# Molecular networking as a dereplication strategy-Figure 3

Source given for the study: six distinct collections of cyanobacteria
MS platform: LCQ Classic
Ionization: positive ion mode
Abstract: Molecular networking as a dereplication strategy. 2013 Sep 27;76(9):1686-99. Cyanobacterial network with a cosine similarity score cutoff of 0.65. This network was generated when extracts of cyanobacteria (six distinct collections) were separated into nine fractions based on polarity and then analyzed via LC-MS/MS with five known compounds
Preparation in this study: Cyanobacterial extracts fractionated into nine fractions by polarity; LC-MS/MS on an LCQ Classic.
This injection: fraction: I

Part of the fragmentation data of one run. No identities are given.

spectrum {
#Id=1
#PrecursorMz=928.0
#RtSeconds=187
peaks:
picco 667.6: 2507
picco 697.2: 2665
picco 777.5: 2724
picco 813.9: 9999
picco 815.0: 3621
picco 818.2: 2823
picco 836.7: 2298
picco 847.7: 5472
picco 849.8: 2329
picco 871.3: 3336
picco 872.7: 2305
picco 895.3: 4178
picco 909.1: 2446
picco 910.1: 3113
}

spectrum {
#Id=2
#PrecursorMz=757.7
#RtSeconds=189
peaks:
picco 298.5: 4128
picco 320.7: 4868
picco 321.7: 4503
picco 428.6: 4624
picco 502.7: 7589
picco 505.7: 3542
picco 605.1: 3243
picco 611.9: 3329
picco 636.2: 3542
picco 644.1: 9999
picco 645.2: 3490
picco 657.1: 6013
picco 712.0: 5420
picco 726.0: 7195
}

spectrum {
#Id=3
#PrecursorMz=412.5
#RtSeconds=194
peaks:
picco 127.0: 1163
picco 225.9: 9564
picco 226.9: 2597
picco 253.3: 1214
picco 267.9: 1997
picco 282.2: 1595
picco 283.0: 1671
picco 325.2: 2861
picco 331.0: 2379
picco 350.0: 2612
picco 366.9: 9999
picco 377.1: 1231
picco 394.1: 3874
picco 394.9: 5156
}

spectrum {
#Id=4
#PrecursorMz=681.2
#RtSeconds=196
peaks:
picco 350.8: 2043
picco 352.2: 3630
picco 353.0: 3508
picco 375.8: 2357
picco 391.7: 3601
picco 392.5: 8827
picco 393.5: 9999
picco 547.1: 3481
picco 564.8: 1899
picco 617.1: 1860
picco 626.9: 2510
picco 644.8: 3947
picco 648.9: 2438
picco 663.1: 4953
}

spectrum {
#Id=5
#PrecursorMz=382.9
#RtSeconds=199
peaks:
picco 266.9: 2549
picco 284.4: 424
picco 307.6: 9999
picco 346.8: 544
picco 347.7: 978
picco 348.5: 1042
picco 364.8: 434
}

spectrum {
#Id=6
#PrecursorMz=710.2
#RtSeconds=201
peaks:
picco 381.9: 5659
picco 405.4: 3999
picco 422.6: 2903
picco 448.8: 3174
picco 540.2: 4035
picco 562.0: 5927
picco 567.0: 2798
picco 583.1: 3154
picco 593.8: 9999
picco 597.1: 6679
picco 656.1: 8456
picco 674.1: 3657
picco 692.0: 8324
picco 710.2: 7572
}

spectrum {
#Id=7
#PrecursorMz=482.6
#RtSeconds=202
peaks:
picco 307.9: 1025
picco 343.8: 1061
picco 350.5: 951
picco 351.1: 954
picco 352.0: 1310
picco 363.0: 882
picco 368.2: 2196
picco 369.0: 9999
picco 369.9: 2944
picco 391.2: 779
picco 439.0: 771
picco 464.0: 918
picco 465.0: 1542
picco 482.9: 1406
}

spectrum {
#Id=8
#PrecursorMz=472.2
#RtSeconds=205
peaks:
picco 216.6: 550
picco 217.8: 394
picco 234.7: 1015
picco 244.9: 470
picco 298.3: 355
picco 331.0: 600
picco 347.9: 3813
picco 350.9: 397
picco 358.9: 9999
picco 368.9: 3620
picco 439.9: 327
picco 454.0: 2978
picco 456.3: 672
picco 472.0: 559
}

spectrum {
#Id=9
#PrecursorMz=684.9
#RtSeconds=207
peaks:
picco 347.7: 2968
picco 354.8: 3018
picco 358.1: 9999
picco 358.7: 3667
picco 359.5: 7650
picco 382.2: 3718
picco 428.7: 5038
picco 429.9: 8693
picco 551.7: 3042
picco 648.1: 3345
picco 652.0: 6690
picco 654.0: 5617
picco 666.9: 4570
picco 684.9: 4156
}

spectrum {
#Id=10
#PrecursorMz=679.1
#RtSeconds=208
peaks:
picco 261.9: 1570
picco 332.4: 1632
picco 350.9: 8983
picco 355.8: 2903
picco 373.9: 2129
picco 385.6: 2245
picco 391.5: 9999
picco 439.0: 2832
picco 526.9: 1902
picco 565.9: 4155
picco 603.3: 2693
picco 615.0: 3069
picco 643.0: 2333
picco 661.0: 5229
}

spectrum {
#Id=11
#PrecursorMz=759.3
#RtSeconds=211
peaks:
picco 267.7: 2707
picco 298.5: 9999
picco 299.3: 3093
picco 321.5: 3493
picco 409.7: 3242
picco 502.5: 5600
picco 503.6: 2345
picco 531.8: 2298
picco 541.1: 2590
picco 599.8: 4782
picco 646.1: 7924
picco 706.3: 2651
picco 728.0: 7392
picco 740.9: 2719
}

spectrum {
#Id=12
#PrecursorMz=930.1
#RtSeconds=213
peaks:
picco 518.2: 3413
picco 644.7: 2380
picco 689.0: 2529
picco 696.7: 3791
picco 768.7: 4409
picco 815.8: 9999
picco 816.9: 3942
picco 817.9: 2846
picco 863.6: 2624
picco 867.9: 3447
picco 884.1: 2323
picco 911.0: 3728
picco 911.8: 4631
picco 929.8: 3357
}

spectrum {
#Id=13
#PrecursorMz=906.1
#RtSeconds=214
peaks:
picco 342.7: 6638
picco 428.7: 4006
picco 564.9: 5475
picco 670.9: 5629
picco 736.9: 4780
picco 772.0: 4891
picco 792.6: 6283
picco 860.8: 5204
picco 872.4: 7228
picco 874.0: 9999
picco 875.0: 6752
picco 876.1: 4858
picco 879.3: 4861
picco 887.0: 4915
}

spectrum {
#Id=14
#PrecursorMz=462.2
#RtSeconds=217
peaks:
picco 133.8: 2140
picco 292.1: 2140
picco 296.9: 3369
picco 318.0: 2556
picco 348.3: 2220
picco 349.0: 2239
picco 349.7: 3005
picco 358.9: 3108
picco 376.2: 8383
picco 390.9: 4279
picco 405.7: 2749
picco 418.2: 3859
picco 429.7: 3115
picco 462.0: 9999
}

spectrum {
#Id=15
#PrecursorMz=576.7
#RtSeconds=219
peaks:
picco 181.8: 8379
picco 189.9: 1780
picco 199.8: 5249
picco 329.8: 1638
picco 369.8: 9999
picco 377.7: 2823
picco 387.8: 4577
picco 435.1: 1986
picco 462.9: 3076
picco 463.9: 2218
picco 493.7: 3969
picco 518.9: 5686
picco 533.0: 2010
picco 541.5: 1961
}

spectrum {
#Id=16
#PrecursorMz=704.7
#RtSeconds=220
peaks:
picco 294.0: 2862
picco 413.9: 7088
picco 456.9: 3117
picco 541.1: 6733
picco 550.6: 2462
picco 584.4: 8140
picco 591.1: 9999
picco 592.0: 4110
picco 643.0: 3153
picco 658.7: 4391
picco 663.3: 5718
picco 671.8: 3373
picco 695.0: 2827
picco 703.0: 4746
}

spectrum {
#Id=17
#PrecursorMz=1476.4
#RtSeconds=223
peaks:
picco 1066.7: 5604
picco 1115.6: 9506
picco 1200.2: 1866
picco 1290.0: 2574
picco 1325.5: 9999
picco 1360.9: 7623
picco 1373.4: 9333
picco 1385.6: 4740
picco 1398.3: 1454
picco 1414.2: 4728
picco 1415.9: 8807
picco 1418.9: 3797
picco 1443.6: 5633
picco 1476.5: 1902
}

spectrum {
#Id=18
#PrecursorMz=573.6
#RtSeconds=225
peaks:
picco 297.8: 2825
picco 378.1: 2744
picco 400.8: 2945
picco 417.0: 3550
picco 459.9: 9999
picco 460.9: 4970
picco 478.5: 3174
picco 496.0: 3733
picco 497.8: 3441
picco 510.3: 3092
picco 511.6: 3861
picco 527.0: 5495
picco 554.7: 6779
picco 555.9: 8762
}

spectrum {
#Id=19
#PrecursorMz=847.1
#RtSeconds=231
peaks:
picco 438.0: 3956
picco 589.8: 3629
picco 620.9: 2877
picco 678.5: 3149
picco 701.9: 3684
picco 724.9: 6109
picco 732.0: 3770
picco 733.0: 7183
picco 733.9: 9999
picco 802.2: 3987
picco 813.7: 3353
picco 815.1: 7321
picco 827.6: 3429
picco 847.1: 9855
}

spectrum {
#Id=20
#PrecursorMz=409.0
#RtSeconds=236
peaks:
picco 159.9: 317
picco 170.8: 1100
picco 195.9: 2710
picco 201.9: 2416
picco 232.0: 421
picco 247.6: 537
picco 259.8: 1815
picco 262.8: 685
picco 283.8: 2198
picco 295.8: 9999
picco 296.9: 1051
picco 341.9: 686
picco 372.9: 3576
picco 373.9: 707
}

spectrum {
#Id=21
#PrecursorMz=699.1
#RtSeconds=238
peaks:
picco 291.5: 356
picco 369.0: 3828
picco 373.7: 760
picco 386.3: 481
picco 407.1: 348
picco 408.4: 1284
picco 409.4: 9999
picco 681.1: 1120
}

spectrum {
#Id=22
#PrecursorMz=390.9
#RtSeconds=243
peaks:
picco 148.9: 9999
picco 166.7: 7348
picco 247.1: 1069
picco 260.7: 3291
picco 277.4: 2228
picco 278.8: 7572
picco 315.5: 1173
picco 344.6: 3850
picco 345.7: 2722
picco 347.1: 807
picco 354.6: 1108
picco 362.9: 1293
picco 371.9: 3291
picco 390.5: 1960
}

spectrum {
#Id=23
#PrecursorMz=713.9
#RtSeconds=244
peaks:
picco 220.7: 2649
picco 344.8: 2256
picco 401.9: 9384
picco 406.2: 3369
picco 420.6: 1837
picco 423.6: 9999
picco 432.8: 6220
picco 512.7: 7138
picco 546.8: 1825
picco 551.3: 4121
picco 591.1: 3672
picco 600.2: 7201
picco 601.0: 2519
picco 677.0: 1766
}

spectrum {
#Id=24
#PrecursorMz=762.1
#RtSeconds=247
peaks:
picco 300.4: 5463
picco 450.8: 7703
picco 562.6: 6117
picco 563.8: 5982
picco 572.2: 4679
picco 588.2: 3765
picco 606.0: 6482
picco 648.0: 9999
picco 649.1: 5444
picco 649.8: 5285
picco 653.2: 6248
picco 730.3: 3449
picco 744.2: 4013
picco 753.1: 4052
}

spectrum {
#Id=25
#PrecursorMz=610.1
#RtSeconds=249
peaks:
picco 238.5: 1614
picco 268.9: 1754
picco 284.6: 2315
picco 298.6: 1711
picco 307.7: 3935
picco 309.4: 1924
picco 321.4: 1081
picco 324.5: 1687
picco 325.3: 1374
picco 335.1: 2915
picco 354.8: 9999
picco 496.7: 2286
picco 504.0: 2025
picco 610.2: 4936
}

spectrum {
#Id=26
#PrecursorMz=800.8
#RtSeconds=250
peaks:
picco 485.2: 2634
picco 611.7: 2287
picco 614.2: 2286
picco 626.2: 1987
picco 643.1: 3591
picco 668.9: 3603
picco 685.9: 1941
picco 686.9: 9999
picco 687.9: 7153
picco 713.1: 3147
picco 736.9: 3503
picco 768.0: 2780
picco 782.2: 3637
picco 783.8: 2907
}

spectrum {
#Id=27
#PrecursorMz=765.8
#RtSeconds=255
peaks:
picco 252.9: 1183
picco 483.9: 1415
picco 499.6: 1379
picco 540.9: 1310
picco 651.8: 9999
picco 653.0: 2077
picco 666.0: 967
picco 693.6: 1900
picco 699.9: 984
picco 716.0: 1919
picco 719.0: 1073
picco 730.3: 1507
picco 733.2: 983
picco 738.3: 1263
}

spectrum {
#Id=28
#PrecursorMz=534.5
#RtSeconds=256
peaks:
picco 275.6: 4985
picco 277.7: 2176
picco 343.6: 3869
picco 368.8: 3374
picco 406.5: 2334
picco 420.7: 8105
picco 421.9: 5380
picco 453.3: 2021
picco 469.9: 2367
picco 496.6: 2457
picco 515.8: 2287
picco 516.7: 9999
picco 525.0: 2878
picco 534.2: 5981
}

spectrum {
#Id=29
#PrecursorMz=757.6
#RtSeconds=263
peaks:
picco 298.4: 6811
picco 358.6: 5009
picco 381.4: 2986
picco 414.9: 2966
picco 428.8: 5463
picco 437.1: 2954
picco 502.8: 3510
picco 595.1: 2622
picco 626.3: 5615
picco 643.8: 3921
picco 645.1: 4633
picco 713.2: 3296
picco 739.7: 2644
picco 757.3: 9999
}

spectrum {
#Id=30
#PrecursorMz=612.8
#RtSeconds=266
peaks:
picco 182.0: 3005
picco 189.7: 1843
picco 199.7: 5253
picco 356.9: 1413
picco 377.8: 925
picco 405.0: 1465
picco 405.7: 9999
picco 413.6: 3642
picco 423.7: 6581
picco 518.6: 1052
picco 554.7: 2495
picco 576.8: 4545
picco 594.8: 2148
picco 612.6: 1239
}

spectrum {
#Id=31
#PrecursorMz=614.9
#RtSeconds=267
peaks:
picco 181.8: 4311
picco 189.7: 1997
picco 201.8: 1594
picco 371.7: 1931
picco 377.7: 2773
picco 387.8: 3235
picco 407.1: 2441
picco 407.8: 9999
picco 415.7: 3281
picco 425.8: 6782
picco 520.6: 3552
picco 556.7: 4253
picco 576.6: 4975
picco 578.8: 3288
}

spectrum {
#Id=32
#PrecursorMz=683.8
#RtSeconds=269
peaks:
picco 247.9: 515
picco 324.9: 1351
picco 358.4: 3750
picco 375.0: 839
picco 381.5: 1908
picco 393.9: 1246
picco 428.7: 9999
picco 446.2: 1180
picco 451.8: 622
picco 529.7: 577
picco 609.0: 2408
picco 627.1: 1131
picco 665.0: 729
picco 666.1: 1819
}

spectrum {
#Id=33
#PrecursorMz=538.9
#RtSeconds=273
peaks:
picco 306.8: 3347
picco 379.0: 3140
picco 393.0: 1833
picco 406.2: 2359
picco 423.8: 1764
picco 424.9: 3433
picco 426.0: 7054
picco 493.0: 1718
picco 507.1: 5378
picco 515.9: 2825
picco 519.4: 4027
picco 520.1: 9999
picco 520.9: 7462
picco 539.1: 3362
}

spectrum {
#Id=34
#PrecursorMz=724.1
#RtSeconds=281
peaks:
picco 384.1: 6405
picco 396.8: 4471
picco 466.8: 6443
picco 510.5: 5117
picco 547.0: 7167
picco 564.6: 4814
picco 578.4: 3603
picco 668.9: 4245
picco 677.7: 9999
picco 684.8: 3407
picco 691.9: 4428
picco 700.0: 3633
picco 706.1: 8164
picco 724.1: 2794
}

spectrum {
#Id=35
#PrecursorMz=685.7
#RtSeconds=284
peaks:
picco 307.5: 985
picco 342.2: 957
picco 355.1: 1765
picco 355.8: 967
picco 358.4: 3852
picco 359.7: 3899
picco 381.4: 2369
picco 382.8: 1632
picco 393.5: 1070
picco 428.8: 4145
picco 429.8: 9999
picco 430.6: 820
picco 654.0: 811
picco 667.3: 1650
}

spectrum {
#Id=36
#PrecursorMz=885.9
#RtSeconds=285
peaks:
picco 396.1: 1654
picco 672.9: 1654
picco 704.0: 2544
picco 714.4: 2452
picco 727.6: 1572
picco 729.4: 2309
picco 731.2: 4077
picco 738.8: 2423
picco 751.9: 4721
picco 817.9: 1722
picco 839.4: 3432
picco 853.2: 9999
picco 867.8: 4460
picco 886.2: 3598
}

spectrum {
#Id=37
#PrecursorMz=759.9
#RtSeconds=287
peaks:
picco 282.4: 1545
picco 298.5: 9999
picco 299.4: 4619
picco 300.6: 1866
picco 321.5: 3618
picco 322.7: 1445
picco 329.4: 1462
picco 358.7: 3364
picco 359.5: 1410
picco 428.7: 2048
picco 429.8: 2301
picco 503.8: 3191
picco 504.7: 4790
picco 741.2: 1822
}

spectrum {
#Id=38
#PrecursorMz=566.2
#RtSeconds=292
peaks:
picco 341.7: 7895
picco 377.5: 3955
picco 424.0: 5934
picco 445.7: 5454
picco 452.0: 7410
picco 458.2: 4583
picco 491.4: 6051
picco 520.9: 4542
picco 525.0: 6251
picco 534.0: 3960
picco 539.1: 6537
picco 547.5: 3848
picco 549.3: 9999
picco 551.4: 4198
}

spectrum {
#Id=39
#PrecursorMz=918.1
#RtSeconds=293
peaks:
picco 389.7: 1510
picco 532.9: 1416
picco 618.7: 5639
picco 692.9: 1710
picco 759.1: 3388
picco 798.7: 3266
picco 803.8: 1706
picco 804.7: 1999
picco 806.1: 3430
picco 828.9: 1977
picco 872.2: 2414
picco 886.2: 4253
picco 892.3: 4421
picco 918.1: 9999
}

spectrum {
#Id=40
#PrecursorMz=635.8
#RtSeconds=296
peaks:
picco 334.0: 2419
picco 344.5: 937
picco 384.2: 775
picco 441.5: 1100
picco 459.9: 2218
picco 464.6: 1698
picco 477.2: 3716
picco 521.1: 9999
picco 521.7: 2263
picco 533.9: 1526
picco 555.9: 1787
picco 589.8: 1485
picco 602.8: 567
picco 616.7: 2523
}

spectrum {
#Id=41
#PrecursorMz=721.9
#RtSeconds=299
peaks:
picco 339.2: 1890
picco 346.9: 2520
picco 410.7: 2259
picco 419.8: 1673
picco 446.3: 1104
picco 590.0: 1782
picco 608.5: 9999
picco 640.5: 824
picco 642.6: 1060
picco 647.7: 1388
picco 668.0: 4272
picco 689.8: 1762
picco 703.0: 919
picco 704.1: 1846
}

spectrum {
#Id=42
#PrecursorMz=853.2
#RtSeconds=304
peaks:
picco 352.8: 4001
picco 392.9: 4040
picco 554.0: 3742
picco 591.7: 2920
picco 693.1: 2922
picco 724.1: 4951
picco 739.8: 4321
picco 750.9: 2986
picco 775.0: 3029
picco 788.9: 3186
picco 803.0: 3327
picco 806.8: 9999
picco 834.7: 4577
picco 837.2: 3838
}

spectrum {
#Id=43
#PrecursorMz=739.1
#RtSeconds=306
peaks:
picco 220.9: 5779
picco 519.2: 1224
picco 557.2: 2518
picco 572.7: 3204
picco 581.6: 2464
picco 596.4: 4550
picco 597.4: 1597
picco 622.1: 6615
picco 625.0: 5644
picco 669.8: 2989
picco 688.3: 9999
picco 710.0: 1289
picco 719.4: 4029
picco 720.0: 6008
}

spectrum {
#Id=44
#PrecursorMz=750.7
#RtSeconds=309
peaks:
picco 253.0: 4206
picco 269.6: 3547
picco 295.1: 3083
picco 484.2: 3491
picco 541.2: 3642
picco 603.4: 3735
picco 637.9: 4028
picco 684.9: 4072
picco 703.8: 9023
picco 705.3: 4853
picco 706.5: 2959
picco 723.1: 3552
picco 732.4: 4614
picco 750.3: 9999
}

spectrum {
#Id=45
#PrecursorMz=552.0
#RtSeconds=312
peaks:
picco 318.7: 462
picco 325.1: 431
picco 392.9: 812
picco 396.3: 432
picco 437.9: 9999
picco 439.0: 8568
picco 462.4: 584
picco 487.2: 801
picco 505.1: 1238
picco 505.9: 1011
picco 513.6: 661
picco 519.1: 429
picco 533.8: 793
picco 552.2: 901
}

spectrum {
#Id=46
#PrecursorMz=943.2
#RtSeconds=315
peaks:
picco 517.8: 4897
picco 534.9: 8148
picco 746.7: 5530
picco 797.2: 4772
picco 830.0: 9999
picco 864.5: 5404
picco 874.0: 6609
picco 878.0: 6041
picco 882.0: 6571
picco 896.0: 4386
picco 899.2: 5334
picco 907.1: 4818
picco 910.7: 5204
picco 924.9: 5725
}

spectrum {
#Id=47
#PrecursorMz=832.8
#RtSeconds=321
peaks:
picco 268.8: 3181
picco 284.7: 6078
picco 298.8: 1979
picco 354.9: 9999
picco 414.6: 4240
picco 429.5: 1894
picco 467.2: 4487
picco 503.8: 1706
picco 649.0: 1938
picco 655.4: 2181
picco 756.7: 4052
picco 774.5: 2110
picco 796.2: 1863
picco 800.9: 4067
}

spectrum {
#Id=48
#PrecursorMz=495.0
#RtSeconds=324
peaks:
picco 255.8: 2419
picco 280.0: 3532
picco 348.1: 707
picco 378.9: 2301
picco 381.8: 2109
picco 387.9: 1593
picco 420.1: 1473
picco 434.7: 1049
picco 449.1: 1361
picco 463.0: 1554
picco 466.2: 1495
picco 476.0: 9999
picco 477.0: 6957
picco 479.9: 932
}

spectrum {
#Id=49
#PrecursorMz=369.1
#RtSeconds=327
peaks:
picco 119.0: 470
picco 278.0: 940
picco 310.0: 370
picco 320.0: 9999
picco 321.1: 738
picco 337.3: 329
picco 352.1: 1274
picco 369.1: 5844
}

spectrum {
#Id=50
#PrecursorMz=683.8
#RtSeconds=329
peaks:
picco 261.6: 435
picco 307.7: 1000
picco 309.4: 677
picco 325.3: 582
picco 354.8: 1427
picco 358.5: 5097
picco 381.3: 3913
picco 428.7: 9999
picco 444.6: 730
picco 472.6: 654
picco 474.8: 765
picco 503.4: 798
picco 509.8: 438
picco 570.2: 516
}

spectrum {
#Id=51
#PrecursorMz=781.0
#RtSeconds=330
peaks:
picco 457.7: 2922
picco 492.3: 1986
picco 494.1: 2517
picco 533.1: 4245
picco 601.0: 1828
picco 603.1: 5136
picco 612.0: 1781
picco 617.1: 1312
picco 643.0: 2636
picco 667.7: 9950
picco 717.4: 4213
picco 743.9: 1286
picco 749.9: 2119
picco 762.6: 9999
}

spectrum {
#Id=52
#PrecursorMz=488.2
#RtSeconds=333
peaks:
picco 246.0: 1148
picco 290.9: 9999
picco 308.9: 4008
picco 357.0: 1849
picco 417.0: 2895
picco 434.8: 7021
picco 441.6: 1467
picco 448.4: 1231
picco 451.6: 1822
picco 452.8: 7358
picco 457.0: 1784
picco 459.4: 1752
picco 469.9: 1481
picco 488.4: 3371
}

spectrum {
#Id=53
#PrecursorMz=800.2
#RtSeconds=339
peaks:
picco 420.2: 3687
picco 475.9: 5629
picco 502.9: 4050
picco 539.1: 5296
picco 564.7: 5390
picco 607.9: 3823
picco 609.1: 7803
picco 685.9: 9999
picco 686.9: 6515
picco 716.1: 5075
picco 732.4: 3962
picco 767.9: 3260
picco 769.3: 5447
picco 782.2: 5517
}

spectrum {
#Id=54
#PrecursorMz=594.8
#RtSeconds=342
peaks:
picco 254.7: 3990
picco 334.3: 4182
picco 370.8: 6577
picco 407.4: 3962
picco 411.0: 4607
picco 464.3: 3714
picco 477.1: 7612
picco 482.1: 2025
picco 530.9: 916
picco 541.8: 720
picco 558.1: 4663
picco 577.1: 6187
picco 595.2: 9999
}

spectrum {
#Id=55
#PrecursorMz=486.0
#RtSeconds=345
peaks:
picco 312.0: 2054
picco 313.0: 1976
picco 329.0: 915
picco 339.1: 3596
picco 356.9: 9999
picco 372.9: 5659
picco 383.0: 7187
picco 396.8: 753
picco 397.9: 1220
picco 400.7: 1522
picco 441.9: 2863
picco 455.0: 7553
picco 466.8: 862
picco 468.1: 7216
}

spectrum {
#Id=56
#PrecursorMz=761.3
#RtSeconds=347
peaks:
picco 238.8: 2751
picco 279.9: 7421
picco 299.2: 8915
picco 322.3: 4177
picco 415.4: 5790
picco 417.7: 9999
picco 418.4: 2536
picco 477.1: 2842
picco 504.2: 4162
picco 509.8: 2671
picco 634.3: 4106
picco 635.8: 4245
picco 692.2: 3481
picco 761.0: 5805
}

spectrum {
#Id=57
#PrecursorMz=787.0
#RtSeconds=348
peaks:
picco 285.6: 3389
picco 356.0: 2931
picco 433.2: 3000
picco 627.8: 5031
picco 648.1: 3307
picco 655.1: 4968
picco 673.0: 3300
picco 674.4: 3295
picco 732.5: 9999
picco 739.9: 3846
picco 741.1: 5638
picco 743.0: 8055
picco 768.5: 4315
picco 787.0: 6078
}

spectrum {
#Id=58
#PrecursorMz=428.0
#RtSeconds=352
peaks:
picco 167.0: 442
picco 227.1: 1177
picco 228.0: 9999
picco 254.8: 505
picco 270.2: 318
picco 273.0: 628
picco 291.0: 1039
picco 308.8: 2074
picco 368.0: 389
picco 395.9: 704
picco 409.8: 834
picco 428.1: 677
}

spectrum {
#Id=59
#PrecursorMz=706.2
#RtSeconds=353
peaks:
picco 230.1: 3669
picco 262.4: 2571
picco 395.9: 4914
picco 397.1: 4502
picco 434.0: 3864
picco 455.9: 7265
picco 461.6: 2398
picco 574.7: 3654
picco 615.2: 3911
picco 660.0: 4741
picco 664.9: 2187
picco 670.7: 2218
picco 673.8: 3462
picco 706.4: 9999
}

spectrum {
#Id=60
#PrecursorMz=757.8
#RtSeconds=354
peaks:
picco 266.7: 2475
picco 281.0: 1269
picco 282.6: 1500
picco 298.5: 9999
picco 321.6: 3586
picco 358.5: 4897
picco 381.3: 2802
picco 428.7: 4414
picco 502.7: 5883
picco 542.9: 1154
picco 567.0: 1040
picco 645.1: 1345
picco 700.7: 1184
picco 713.8: 2668
}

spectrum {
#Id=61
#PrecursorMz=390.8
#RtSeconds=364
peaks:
picco 149.0: 9999
picco 166.8: 4309
picco 209.8: 1871
picco 247.6: 1815
picco 278.6: 7162
picco 310.9: 1992
picco 329.8: 1207
picco 343.9: 5815
picco 344.8: 4902
picco 361.9: 2505
picco 363.9: 1258
picco 371.9: 1467
picco 373.5: 1452
picco 391.1: 4145
}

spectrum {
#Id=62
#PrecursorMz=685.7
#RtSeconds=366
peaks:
picco 285.9: 870
picco 354.6: 1909
picco 355.9: 1583
picco 358.4: 1531
picco 359.3: 2418
picco 360.5: 996
picco 381.4: 2480
picco 382.5: 1778
picco 428.6: 3957
picco 429.8: 9999
picco 430.8: 2394
picco 571.6: 848
picco 580.9: 1222
picco 600.3: 1050
}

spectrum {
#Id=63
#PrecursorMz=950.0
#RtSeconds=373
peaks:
picco 361.9: 1448
picco 464.1: 1351
picco 479.0: 1628
picco 610.1: 9999
picco 712.0: 3442
picco 771.3: 5395
picco 793.0: 1943
picco 815.3: 1405
picco 836.9: 1422
picco 900.8: 1771
picco 903.3: 1514
picco 904.2: 2907
picco 919.8: 2356
picco 931.0: 2009
}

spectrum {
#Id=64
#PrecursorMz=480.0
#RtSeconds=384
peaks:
picco 191.9: 2130
picco 201.6: 862
picco 232.3: 908
picco 240.9: 1138
picco 254.8: 1766
picco 266.7: 1197
picco 280.8: 785
picco 294.8: 797
picco 310.5: 1153
picco 346.7: 1449
picco 363.1: 757
picco 364.9: 1821
picco 400.1: 9999
picco 405.9: 733
}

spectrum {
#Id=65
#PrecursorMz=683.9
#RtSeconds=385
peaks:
picco 284.5: 521
picco 354.7: 2438
picco 357.5: 557
picco 358.5: 6152
picco 380.9: 974
picco 381.5: 4743
picco 386.9: 626
picco 428.7: 9999
picco 563.2: 710
picco 581.2: 659
picco 651.8: 778
picco 665.9: 527
picco 669.2: 637
picco 683.6: 802
}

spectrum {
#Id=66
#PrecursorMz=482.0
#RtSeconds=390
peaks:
picco 257.0: 4473
picco 258.2: 3859
picco 268.0: 3766
picco 268.9: 6946
picco 310.6: 5388
picco 348.8: 3369
picco 363.1: 2791
picco 366.2: 3095
picco 367.2: 6405
picco 400.0: 9999
picco 400.9: 3172
picco 453.9: 2681
picco 464.2: 2777
picco 482.2: 5909
}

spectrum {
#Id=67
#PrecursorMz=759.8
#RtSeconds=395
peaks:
picco 282.6: 3139
picco 297.7: 2158
picco 298.5: 9999
picco 299.5: 9374
picco 321.2: 3296
picco 322.4: 3589
picco 358.6: 1959
picco 367.5: 1440
picco 414.5: 1374
picco 415.7: 2602
picco 428.6: 3115
picco 429.6: 4707
picco 503.6: 8193
picco 504.6: 1426
}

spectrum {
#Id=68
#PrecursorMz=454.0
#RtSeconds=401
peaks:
picco 258.8: 1108
picco 297.2: 1300
picco 325.0: 928
picco 339.2: 940
picco 341.2: 925
picco 351.1: 1044
picco 352.9: 6782
picco 383.0: 1322
picco 393.1: 2832
picco 394.8: 2502
picco 410.2: 9999
picco 410.8: 928
picco 422.8: 940
picco 436.1: 935
}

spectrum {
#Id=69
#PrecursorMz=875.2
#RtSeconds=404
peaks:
picco 395.9: 7545
picco 512.7: 7146
picco 528.7: 5498
picco 645.2: 8278
picco 702.0: 5131
picco 752.3: 7530
picco 760.4: 6457
picco 770.1: 9999
picco 816.0: 4732
picco 838.5: 7054
picco 842.3: 8988
picco 844.0: 6937
picco 856.3: 6014
picco 875.3: 5417
}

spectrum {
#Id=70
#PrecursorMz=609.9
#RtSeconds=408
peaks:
picco 238.8: 788
picco 272.9: 635
picco 307.6: 1183
picco 321.1: 449
picco 327.8: 450
picco 354.8: 9999
picco 370.0: 796
picco 372.4: 589
picco 418.3: 613
picco 488.7: 1044
picco 577.8: 1645
picco 586.3: 718
picco 591.9: 1418
picco 610.1: 508
}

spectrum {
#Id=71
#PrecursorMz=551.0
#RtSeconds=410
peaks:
picco 392.1: 804
picco 438.0: 9999
picco 438.9: 1079
picco 464.8: 327
picco 504.9: 1017
picco 518.3: 321
picco 551.1: 494
}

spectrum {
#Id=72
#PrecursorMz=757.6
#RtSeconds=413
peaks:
picco 271.4: 1988
picco 281.0: 5000
picco 298.6: 9999
picco 321.5: 4704
picco 358.3: 4101
picco 359.0: 3628
picco 381.3: 3174
picco 414.7: 3916
picco 428.7: 9516
picco 502.8: 4060
picco 553.3: 2990
picco 573.8: 2580
picco 653.0: 3855
picco 677.3: 2096
}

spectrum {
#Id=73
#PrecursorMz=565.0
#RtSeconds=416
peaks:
picco 256.0: 3615
picco 273.4: 2356
picco 347.1: 4199
picco 391.3: 3359
picco 414.8: 3322
picco 419.2: 1929
picco 430.5: 6327
picco 452.0: 5053
picco 486.7: 2409
picco 501.0: 3117
picco 501.7: 2597
picco 546.1: 4035
picco 547.2: 9999
picco 565.0: 4531
}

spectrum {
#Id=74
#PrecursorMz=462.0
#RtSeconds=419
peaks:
picco 163.9: 1200
picco 187.0: 338
picco 254.9: 536
picco 261.9: 9999
picco 273.2: 380
picco 290.9: 316
picco 308.8: 1565
}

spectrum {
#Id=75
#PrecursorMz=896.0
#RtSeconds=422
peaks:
picco 567.9: 9633
picco 652.4: 938
picco 677.5: 2245
picco 681.3: 1949
picco 718.8: 1082
picco 739.6: 1963
picco 783.0: 1266
picco 813.9: 1033
picco 834.8: 2239
picco 850.4: 1027
picco 857.6: 2519
picco 866.1: 1623
picco 878.0: 9999
picco 896.1: 4565
}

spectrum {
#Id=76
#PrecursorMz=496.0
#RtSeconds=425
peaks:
picco 201.7: 3007
picco 242.8: 7476
picco 256.9: 8520
picco 267.0: 3817
picco 268.9: 9999
picco 271.2: 3977
picco 286.0: 2938
picco 348.9: 4002
picco 352.0: 3111
picco 364.7: 3684
picco 365.9: 3111
picco 367.0: 6179
picco 414.0: 7083
picco 415.1: 4549
}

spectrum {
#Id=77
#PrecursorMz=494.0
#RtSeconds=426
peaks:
picco 240.8: 4794
picco 241.9: 2492
picco 252.8: 2182
picco 254.8: 6171
picco 257.8: 2248
picco 266.9: 8119
picco 294.8: 2610
picco 334.8: 2483
picco 346.9: 6367
picco 364.8: 9999
picco 414.1: 4980
picco 415.1: 2301
picco 450.1: 2286
picco 494.1: 2986
}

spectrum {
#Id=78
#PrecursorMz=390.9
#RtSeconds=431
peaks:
picco 149.0: 6962
picco 163.9: 1498
picco 166.7: 6132
picco 260.0: 918
picco 278.7: 7655
picco 319.8: 2287
picco 334.9: 641
picco 344.1: 8608
picco 345.0: 7738
picco 361.9: 3215
picco 362.8: 1649
picco 371.8: 9999
picco 373.0: 4250
picco 391.2: 1208
}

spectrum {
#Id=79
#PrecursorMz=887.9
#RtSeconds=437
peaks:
picco 628.2: 1493
picco 629.8: 1335
picco 667.7: 9999
picco 688.3: 1212
picco 702.4: 3003
picco 728.3: 1080
picco 741.6: 4516
picco 744.9: 2702
picco 763.8: 3501
picco 772.0: 3159
picco 774.7: 3879
picco 775.3: 6035
picco 840.6: 3510
picco 870.1: 1836
}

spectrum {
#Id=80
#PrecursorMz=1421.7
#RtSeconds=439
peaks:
picco 572.0: 4638
picco 746.3: 1627
picco 754.6: 1609
picco 755.2: 2085
picco 845.8: 4223
picco 977.9: 3227
picco 1077.9: 2541
picco 1089.7: 2469
picco 1090.6: 2856
picco 1189.7: 9999
picco 1191.1: 2110
picco 1196.8: 1572
picco 1289.9: 8300
picco 1291.2: 1736
}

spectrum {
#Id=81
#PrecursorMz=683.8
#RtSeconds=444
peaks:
picco 269.1: 425
picco 284.7: 402
picco 298.5: 532
picco 321.7: 522
picco 325.1: 426
picco 354.8: 1926
picco 358.5: 3686
picco 381.4: 3962
picco 399.1: 611
picco 428.7: 9999
picco 440.0: 416
picco 597.0: 398
picco 615.2: 700
picco 683.5: 699
}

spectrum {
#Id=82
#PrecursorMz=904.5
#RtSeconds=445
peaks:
picco 370.0: 2449
picco 571.6: 2732
picco 579.3: 5427
picco 628.2: 6700
picco 692.0: 2062
picco 697.0: 2346
picco 705.2: 4479
picco 754.1: 3166
picco 777.4: 5072
picco 806.9: 1779
picco 840.5: 9999
picco 843.8: 2850
picco 886.2: 7477
picco 904.3: 5120
}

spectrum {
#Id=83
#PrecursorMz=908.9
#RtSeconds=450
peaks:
picco 359.3: 7133
picco 429.0: 9999
picco 575.6: 9896
picco 672.1: 2385
picco 764.4: 2529
picco 775.1: 1808
picco 777.1: 2954
picco 793.8: 7197
picco 794.7: 5903
picco 831.8: 2229
picco 872.2: 4582
picco 876.0: 3142
picco 877.2: 1449
picco 889.8: 8793
}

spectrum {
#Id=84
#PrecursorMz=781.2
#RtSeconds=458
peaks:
picco 422.9: 5110
picco 507.2: 2931
picco 510.3: 2854
picco 537.8: 2488
picco 554.9: 3512
picco 636.0: 3778
picco 668.1: 9999
picco 670.9: 3782
picco 699.9: 3304
picco 742.7: 4505
picco 745.2: 5390
picco 749.1: 3626
picco 750.3: 5494
picco 763.0: 2472
}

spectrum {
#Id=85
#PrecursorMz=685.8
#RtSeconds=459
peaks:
picco 298.6: 929
picco 326.0: 866
picco 337.0: 1362
picco 354.7: 2780
picco 358.5: 7016
picco 359.5: 3276
picco 360.6: 1337
picco 381.5: 2749
picco 382.5: 1936
picco 383.4: 2080
picco 428.7: 9882
picco 429.8: 7524
picco 430.7: 9999
picco 488.5: 880
}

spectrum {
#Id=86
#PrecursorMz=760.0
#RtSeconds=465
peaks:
picco 267.9: 2763
picco 298.5: 9999
picco 299.5: 3684
picco 321.6: 5502
picco 323.6: 2322
picco 357.4: 2489
picco 358.5: 3034
picco 428.6: 3247
picco 429.8: 2971
picco 431.0: 2152
picco 502.7: 3105
picco 503.6: 5580
picco 504.8: 3501
picco 703.5: 3047
}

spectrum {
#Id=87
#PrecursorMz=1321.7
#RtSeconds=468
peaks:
picco 969.8: 884
picco 970.7: 1362
picco 977.5: 372
picco 979.1: 714
picco 989.9: 1048
picco 1075.9: 635
picco 1077.7: 1068
picco 1090.0: 1556
picco 1090.8: 707
picco 1158.8: 1197
picco 1188.7: 627
picco 1189.8: 9999
picco 1190.6: 3208
picco 1207.7: 522
}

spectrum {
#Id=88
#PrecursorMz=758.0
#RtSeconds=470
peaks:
picco 289.7: 1108
picco 298.4: 9999
picco 305.7: 1273
picco 321.4: 6469
picco 344.3: 3332
picco 355.0: 1606
picco 358.5: 3120
picco 381.0: 1048
picco 414.6: 1535
picco 428.7: 5751
picco 502.7: 4677
picco 719.1: 1609
picco 740.1: 1958
picco 741.0: 900
}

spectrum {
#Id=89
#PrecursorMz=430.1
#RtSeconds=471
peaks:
picco 129.3: 487
picco 130.2: 475
picco 223.0: 1031
picco 229.2: 600
picco 230.0: 9999
picco 261.0: 506
picco 292.8: 7265
picco 294.0: 943
picco 310.9: 7035
picco 331.1: 1186
picco 359.3: 481
picco 366.7: 1006
picco 398.0: 2394
picco 402.5: 917
}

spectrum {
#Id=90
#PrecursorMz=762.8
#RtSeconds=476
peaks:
picco 299.7: 6533
picco 300.6: 4067
picco 322.6: 3574
picco 382.6: 3364
picco 421.0: 3637
picco 432.7: 9159
picco 504.6: 6479
picco 569.3: 4397
picco 637.9: 3718
picco 649.5: 5214
picco 676.1: 5576
picco 685.1: 5869
picco 716.8: 9999
picco 730.1: 4917
}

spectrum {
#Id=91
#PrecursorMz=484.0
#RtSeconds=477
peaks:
picco 286.2: 1286
picco 325.8: 950
picco 350.9: 1199
picco 358.2: 2514
picco 397.1: 1083
picco 406.8: 9999
picco 409.2: 1828
picco 424.9: 3300
picco 437.1: 1539
picco 438.0: 935
picco 452.3: 1680
picco 453.4: 2497
picco 465.0: 4065
picco 465.9: 2534
}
